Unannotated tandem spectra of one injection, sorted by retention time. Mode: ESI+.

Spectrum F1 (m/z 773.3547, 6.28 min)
165.056 9
179.070 58
180.073 9
180.102 55
181.087 17
194.117 8
197.081 10
208.097 47
211.096 22
212.128 7
222.113 36
240.124 88
241.126 12
254.139 100
255.142 12
272.149 16
340.153 8
402.174 8

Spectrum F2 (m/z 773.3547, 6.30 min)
147.045 9
179.070 60
180.074 10
180.102 68
181.087 17
197.080 15
208.097 62
209.100 12
211.097 31
212.127 8
222.113 49
240.124 95
241.125 14
254.140 100
255.143 18
272.147 16
340.155 13
402.172 12

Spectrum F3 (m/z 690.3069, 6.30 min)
130.050 7
152.071 12
164.071 15
166.086 10
178.087 41
221.129 10
223.144 21
293.114 16
294.098 54
295.101 8
296.112 15
307.165 18
308.113 100
309.115 16
336.157 11
337.139 15
351.155 49
352.156 17

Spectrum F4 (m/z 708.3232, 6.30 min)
164.072 15
178.086 47
249.123 26
276.089 16
279.098 23
280.083 18
280.117 20
282.132 25
292.165 24
293.112 81
294.100 46
308.113 100
309.116 20
311.122 14
336.155 84
337.146 19
351.155 82
352.157 20

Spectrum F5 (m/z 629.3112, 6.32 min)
138.059 10
139.039 12
141.056 26
155.070 10
179.070 58
190.087 13
208.097 26
211.097 27
222.112 32
229.108 100
230.111 29
240.124 51
243.122 25
254.139 41
258.130 13
272.151 35
352.157 13
629.308 15

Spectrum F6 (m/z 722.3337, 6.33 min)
152.072 9
164.070 18
166.087 9
178.086 52
221.129 19
223.144 17
275.137 8
293.114 15
294.097 67
295.101 15
296.111 23
307.164 18
308.113 100
309.118 18
336.154 8
351.155 82
352.157 21
381.184 9

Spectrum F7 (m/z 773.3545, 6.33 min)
123.045 16
179.073 28
180.072 20
180.102 35
181.087 21
196.097 15
208.099 55
211.096 56
222.114 34
236.090 17
240.121 71
241.129 19
254.138 100
255.147 16
264.123 30
272.151 18
294.102 21
465.204 16

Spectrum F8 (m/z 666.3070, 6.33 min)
190.086 11
205.102 8
208.098 11
236.091 95
237.096 18
240.122 21
247.143 16
250.109 11
252.087 8
254.103 8
266.103 100
267.106 18
268.119 12
270.097 32
284.113 22
293.150 8
309.145 72
310.148 13

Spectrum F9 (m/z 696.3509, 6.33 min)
178.086 17
208.098 7
222.076 37
238.107 12
266.103 48
267.105 8
268.118 100
269.122 13
293.113 15
293.153 7
294.097 82
295.100 20
297.108 8
298.092 23
312.108 17
336.156 15
337.140 61
338.144 15

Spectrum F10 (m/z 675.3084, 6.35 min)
164.070 37
178.086 28
221.091 18
223.108 18
235.108 36
240.123 17
249.123 26
262.071 16
272.149 29
279.098 100
280.087 19
281.110 18
292.164 52
293.113 57
294.098 53
336.155 32
337.144 19
378.181 16

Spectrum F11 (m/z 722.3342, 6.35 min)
130.052 10
164.071 35
166.087 6
178.086 21
221.129 17
250.110 6
293.113 13
294.097 100
295.100 13
296.110 13
307.128 6
308.112 48
322.129 8
326.122 9
336.155 11
350.169 10
351.155 32
352.154 6

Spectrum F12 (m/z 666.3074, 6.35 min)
164.071 9
208.097 9
236.091 100
237.095 33
240.122 27
247.144 19
250.107 31
251.108 10
252.088 18
254.102 19
265.149 10
266.102 80
267.106 23
268.114 47
270.097 16
284.108 17
293.148 20
309.145 35

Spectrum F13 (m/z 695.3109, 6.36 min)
164.072 11
166.085 10
178.088 29
222.076 21
266.102 44
268.117 99
269.120 11
279.100 9
282.096 10
293.114 33
294.098 100
295.101 14
298.093 21
312.108 23
336.155 23
337.141 57
338.141 12
352.159 10

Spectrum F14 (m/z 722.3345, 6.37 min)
164.070 47
165.075 7
166.087 6
178.086 9
221.129 9
254.139 4
264.116 4
293.116 6
294.097 100
295.101 18
296.110 13
307.162 5
308.112 25
309.112 4
322.130 5
350.172 6
351.154 18
352.159 4

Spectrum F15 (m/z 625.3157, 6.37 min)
144.080 25
165.053 18
166.085 20
170.097 27
179.070 100
190.089 11
196.096 83
197.098 23
208.095 32
211.096 31
222.112 65
229.106 50
240.121 46
254.138 66
255.140 14
352.151 17
401.206 19
625.307 13

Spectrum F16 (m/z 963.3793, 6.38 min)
138.056 16
147.049 8
165.058 7
179.069 15
180.101 8
190.086 9
208.096 56
211.098 10
222.110 16
240.123 100
241.129 12
254.138 52
255.143 12
576.189 8
592.205 17
606.225 21
672.219 8
963.377 21

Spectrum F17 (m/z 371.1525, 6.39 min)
143.069 24
144.081 58
146.061 22
155.077 22
156.083 25
167.072 28
168.081 34
169.079 29
232.098 60
269.108 100
271.124 29
283.122 28
289.058 22
297.102 53
298.105 50
329.128 37
357.124 52
358.126 22

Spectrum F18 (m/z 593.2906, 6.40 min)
138.054 11
139.039 9
144.083 10
149.060 9
164.071 20
170.096 12
178.086 13
179.071 43
180.104 15
196.097 22
208.097 87
211.097 28
222.077 12
222.111 26
226.108 41
229.105 11
240.123 100
258.131 17

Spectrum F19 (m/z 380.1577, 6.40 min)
117.068 12
132.079 13
143.072 18
144.081 100
145.084 14
146.058 16
166.088 12
181.081 13
182.087 10
187.041 17
206.076 13
206.096 14
227.074 11
272.098 13
279.065 12
289.059 23
290.056 11
372.136 12

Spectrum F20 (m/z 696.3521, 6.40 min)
178.086 23
222.075 13
249.161 12
250.107 7
266.102 24
268.118 98
269.120 10
293.111 10
293.151 12
294.096 100
295.100 14
296.108 6
298.092 20
299.096 8
312.107 20
336.153 9
337.140 54
338.145 13

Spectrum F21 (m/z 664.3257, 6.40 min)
164.072 8
170.097 7
222.077 13
222.113 8
236.091 100
237.093 15
238.103 9
247.146 8
250.106 16
252.087 16
266.102 53
267.105 9
268.116 20
280.118 17
293.150 10
307.141 6
309.144 12
323.159 12

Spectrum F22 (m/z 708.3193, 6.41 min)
152.070 9
164.071 7
178.086 27
182.082 10
223.144 13
280.116 7
282.132 10
293.114 11
294.097 17
307.164 11
308.113 100
309.116 19
312.107 25
326.124 20
336.152 7
337.140 10
351.156 77
352.157 18

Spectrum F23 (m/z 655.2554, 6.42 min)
165.055 21
226.074 11
289.060 22
289.098 21
290.067 14
307.073 11
321.087 16
331.109 10
339.097 13
359.103 48
360.105 17
363.133 22
377.113 69
378.113 14
391.128 100
392.131 34
409.139 100
410.142 30

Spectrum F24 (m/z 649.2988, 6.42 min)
164.071 6
170.098 5
190.086 13
192.100 4
208.096 10
210.112 6
222.076 15
236.090 6
247.144 7
250.107 7
252.087 100
253.089 11
254.102 24
255.107 4
266.102 20
277.122 4
293.149 6
309.144 7

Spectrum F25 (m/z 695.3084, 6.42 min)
164.071 8
178.086 19
192.103 5
249.159 10
266.104 12
268.117 42
269.120 9
293.112 12
293.150 9
294.097 100
295.100 22
298.093 30
299.094 7
312.108 19
336.154 10
337.140 64
338.143 9
352.155 6

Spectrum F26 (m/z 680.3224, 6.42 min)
164.072 34
178.087 33
179.088 22
208.099 21
236.091 27
250.108 52
252.086 38
254.101 35
264.123 30
266.102 100
280.119 52
284.110 30
293.112 37
294.097 45
295.105 34
296.109 19
309.144 79
323.162 42

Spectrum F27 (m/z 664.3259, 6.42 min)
164.070 11
178.087 8
208.098 8
222.077 21
222.111 7
236.092 100
237.092 14
238.106 8
250.107 19
251.113 8
252.087 9
266.103 50
267.107 6
268.118 22
270.095 8
280.120 10
293.149 16
309.145 14

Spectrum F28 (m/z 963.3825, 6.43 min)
144.080 19
154.083 13
179.070 33
180.102 19
208.097 74
209.099 11
211.097 41
222.113 26
240.121 87
241.132 14
254.139 100
255.141 21
482.162 11
574.193 15
606.222 10
607.230 10
692.242 20
963.373 31

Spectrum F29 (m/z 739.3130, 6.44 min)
165.054 13
179.071 17
180.102 36
208.097 94
209.099 10
211.096 24
222.112 11
240.123 100
241.127 14
289.058 9
308.115 12
359.103 23
377.113 28
391.127 55
392.130 16
409.140 69
410.143 15
739.304 10

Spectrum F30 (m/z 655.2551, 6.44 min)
165.055 31
227.081 9
289.061 20
289.097 12
290.067 12
307.071 9
313.095 9
321.086 20
331.108 12
359.101 37
360.106 19
363.132 22
377.111 54
378.116 15
391.129 100
392.130 27
409.139 91
410.140 26

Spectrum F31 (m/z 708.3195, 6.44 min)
178.087 40
223.144 14
280.082 24
280.118 25
282.132 31
293.113 13
294.098 59
295.100 11
296.111 12
307.166 15
308.112 100
309.116 23
312.109 23
326.121 24
336.154 12
337.139 24
351.155 74
352.158 21

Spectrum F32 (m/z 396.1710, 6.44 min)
139.040 10
143.074 16
144.081 100
145.084 15
153.053 9
156.080 13
158.095 13
180.068 9
181.075 15
182.087 9
183.092 8
205.078 8
206.085 10
217.081 10
218.082 8
263.079 9
289.057 10
340.109 12

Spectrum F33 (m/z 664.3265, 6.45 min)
164.071 15
204.065 12
208.097 10
222.075 37
222.113 13
236.091 100
237.095 15
240.123 14
250.107 46
252.086 10
254.102 13
265.126 10
266.103 90
267.107 12
268.118 20
272.149 13
293.149 18
309.145 17

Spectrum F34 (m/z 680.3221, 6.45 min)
164.070 25
178.087 42
236.091 52
250.105 29
252.086 33
254.100 46
264.124 55
266.102 100
267.106 34
279.174 21
280.117 77
282.131 25
284.113 39
294.097 40
295.101 37
307.164 21
309.144 71
323.160 51

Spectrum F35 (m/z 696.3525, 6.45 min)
178.087 10
222.077 16
236.091 7
254.140 5
266.102 30
267.104 6
268.118 100
269.119 12
280.117 7
292.166 5
293.113 10
294.096 36
295.098 10
298.092 8
312.107 11
323.160 5
336.151 8
337.140 27

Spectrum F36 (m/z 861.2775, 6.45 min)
188.071 87
226.073 38
289.098 30
290.057 33
293.100 32
307.072 93
308.076 33
321.087 51
351.139 80
533.142 100
551.144 68
552.151 54
569.156 81
571.157 31
696.191 38
713.191 56
714.193 30
731.206 31

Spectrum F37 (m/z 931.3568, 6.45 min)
144.081 14
147.041 6
179.069 16
180.076 7
180.105 8
208.097 100
209.100 8
211.097 16
222.111 16
223.116 6
240.123 86
241.126 22
341.157 6
400.138 7
500.169 6
592.193 12
692.229 8
704.230 8

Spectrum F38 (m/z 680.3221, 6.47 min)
164.072 11
178.087 7
204.102 9
236.093 13
247.145 20
252.087 12
254.102 14
264.123 31
265.155 12
266.103 100
267.105 15
280.081 8
280.115 21
284.112 32
294.096 13
309.144 53
310.149 8
323.159 11

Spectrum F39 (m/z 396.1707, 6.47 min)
117.073 6
143.072 11
144.082 100
145.082 6
155.070 12
170.097 7
180.068 6
181.071 6
217.084 7
218.088 8
235.082 6
245.104 7
250.075 6
261.066 11
269.101 6
289.060 8
295.110 9
307.130 6

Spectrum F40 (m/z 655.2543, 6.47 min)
144.078 30
165.056 33
166.085 25
170.095 32
208.098 34
212.101 33
290.069 31
315.117 29
352.154 43
359.107 39
363.133 41
366.169 38
367.172 25
377.114 60
391.127 98
398.194 45
409.139 100
410.142 29

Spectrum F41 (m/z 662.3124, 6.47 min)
164.071 10
208.098 16
211.098 7
222.076 22
224.129 8
236.092 100
237.096 12
238.106 11
240.125 11
250.105 19
264.123 7
266.102 44
267.104 6
268.118 40
272.146 5
279.172 5
280.119 13
293.150 11

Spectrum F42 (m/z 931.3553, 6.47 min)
138.055 7
141.056 9
144.078 8
179.068 19
181.084 7
208.097 57
209.101 12
211.098 17
222.113 24
223.118 8
240.123 100
241.126 19
242.124 9
400.137 7
574.204 6
592.215 13
692.221 6
913.377 9

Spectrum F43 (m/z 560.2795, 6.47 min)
143.084 6
144.082 7
146.064 8
152.072 9
164.072 21
166.087 9
167.070 6
170.097 7
178.087 100
179.088 17
189.103 6
221.128 46
222.130 8
352.154 17
363.162 5
377.188 5
514.236 5
560.276 7

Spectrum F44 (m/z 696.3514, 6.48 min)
178.087 20
222.075 25
236.092 21
238.108 22
266.102 58
268.118 100
269.122 25
280.082 21
280.118 28
282.097 22
292.165 23
293.118 20
294.098 92
295.101 26
312.108 16
323.158 26
337.139 66
347.138 28

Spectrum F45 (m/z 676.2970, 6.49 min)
164.071 13
178.087 9
236.091 8
250.110 9
264.122 7
266.102 18
272.148 7
280.082 100
281.085 11
282.094 9
284.114 8
292.166 8
293.113 7
294.098 17
295.097 4
309.143 8
336.155 5
337.139 7

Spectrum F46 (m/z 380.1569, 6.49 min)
115.056 17
139.036 13
143.071 11
144.080 100
153.055 14
168.082 12
170.097 12
180.070 14
181.073 12
182.081 12
199.090 10
205.081 12
219.093 11
235.087 11
258.113 12
261.073 14
289.059 32
289.132 11

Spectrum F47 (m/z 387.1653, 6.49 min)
115.054 20
117.068 21
118.066 55
130.064 58
143.073 28
144.081 100
146.061 55
155.055 22
171.093 44
181.077 23
182.086 36
188.072 46
197.106 21
220.096 21
232.102 29
257.112 34
299.151 37
320.096 21

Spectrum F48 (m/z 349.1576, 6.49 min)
144.080 100
147.042 17
156.080 23
168.083 20
182.085 31
189.085 17
234.116 17
249.139 43
251.155 29
255.091 17
257.109 17
259.140 17
271.113 19
283.115 48
298.142 23
299.153 17
311.085 25
347.127 19

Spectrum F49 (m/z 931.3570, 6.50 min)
138.056 11
139.061 9
144.081 11
178.081 10
179.071 22
180.105 12
208.096 77
209.103 14
211.095 35
222.114 22
240.123 100
241.124 23
340.153 9
400.142 16
468.153 12
574.193 10
592.198 13
692.232 11

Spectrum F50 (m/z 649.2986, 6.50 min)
178.087 10
196.098 11
210.113 10
222.076 34
236.091 15
243.124 9
244.128 11
246.133 9
247.145 27
250.108 32
252.086 77
253.092 12
254.100 12
265.155 16
266.103 100
267.106 18
293.150 12
309.148 39

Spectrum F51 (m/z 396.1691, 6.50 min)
117.069 6
143.072 12
144.082 100
145.083 16
153.057 8
167.073 10
170.097 6
180.070 11
181.078 7
190.087 6
204.069 7
206.085 9
217.084 7
218.082 8
261.066 7
289.061 15
297.109 6
321.084 10

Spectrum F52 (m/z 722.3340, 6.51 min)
164.071 4
166.086 5
178.087 25
179.088 5
196.097 5
221.129 5
223.143 8
293.112 6
294.097 9
296.110 5
307.165 7
308.113 100
309.115 13
326.123 15
340.138 7
351.154 71
352.157 13
353.160 4

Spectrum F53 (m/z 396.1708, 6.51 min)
117.071 8
139.040 10
143.073 17
144.081 100
145.084 20
153.053 6
170.099 6
171.097 5
180.069 16
181.076 5
193.077 7
199.084 5
205.079 5
206.086 5
227.087 5
233.074 5
289.061 10
297.102 5

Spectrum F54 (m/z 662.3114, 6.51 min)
164.072 11
204.066 16
208.096 8
222.076 68
223.078 11
224.093 9
236.092 69
237.098 14
238.104 12
250.107 19
261.161 11
264.121 8
266.102 100
267.105 21
268.117 61
272.151 10
280.114 12
293.147 15

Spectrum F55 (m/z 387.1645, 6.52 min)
118.063 19
128.061 15
130.067 20
143.073 21
144.081 100
145.083 27
146.061 47
154.065 14
171.092 62
181.079 21
182.085 20
197.106 14
206.084 29
261.063 14
263.079 31
271.122 15
277.099 14
299.152 20

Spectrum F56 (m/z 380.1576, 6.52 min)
118.063 14
143.072 12
144.081 100
145.087 20
148.038 15
158.094 19
180.067 16
181.075 24
188.076 16
196.097 14
206.094 16
218.082 16
246.115 14
248.092 16
261.073 18
262.078 14
305.066 12
317.131 14

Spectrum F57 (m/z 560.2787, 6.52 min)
144.083 20
146.060 11
152.065 9
164.072 32
166.084 12
170.093 12
178.086 100
179.091 9
180.104 15
190.087 10
193.088 12
194.091 8
219.115 8
221.129 32
240.122 17
241.128 13
250.124 7
323.159 8

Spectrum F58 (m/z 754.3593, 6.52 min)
119.048 13
164.070 20
165.055 12
166.084 16
178.086 22
196.097 27
208.095 14
295.099 12
308.113 73
322.133 16
326.123 100
327.126 42
328.120 37
340.156 14
341.131 12
351.153 44
352.160 29
353.160 26

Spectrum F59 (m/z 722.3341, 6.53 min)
152.070 6
164.073 6
166.085 6
178.087 29
196.097 7
221.128 7
223.144 12
275.139 4
294.096 11
296.112 5
307.163 16
308.113 100
309.115 18
326.123 21
340.141 6
351.156 84
352.157 20
353.160 5

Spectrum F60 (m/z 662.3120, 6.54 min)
164.072 8
204.067 18
204.100 9
208.097 15
211.097 9
222.076 64
223.077 8
236.092 57
237.096 13
238.105 12
250.108 16
264.119 9
266.102 100
267.107 19
268.118 50
269.123 9
280.118 15
307.159 8

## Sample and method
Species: Psychotria acuminata
MS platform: impact
Preparation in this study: Plant extracts analysed at 10x, 20x or 100x dilution by LC-MS/MS on a Bruker impact QTOF.
Study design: Leaf extracts of several Rubiaceae species (Psychotria, Palicourea, Coussarea) were profiled by LC-MS for metabolite comparison across species. Samples were run at different dilutions with several biological replicates per species.
Dose: 10x dilution
Material: plant extract
Title: Psychotria Plant Extracts
Repository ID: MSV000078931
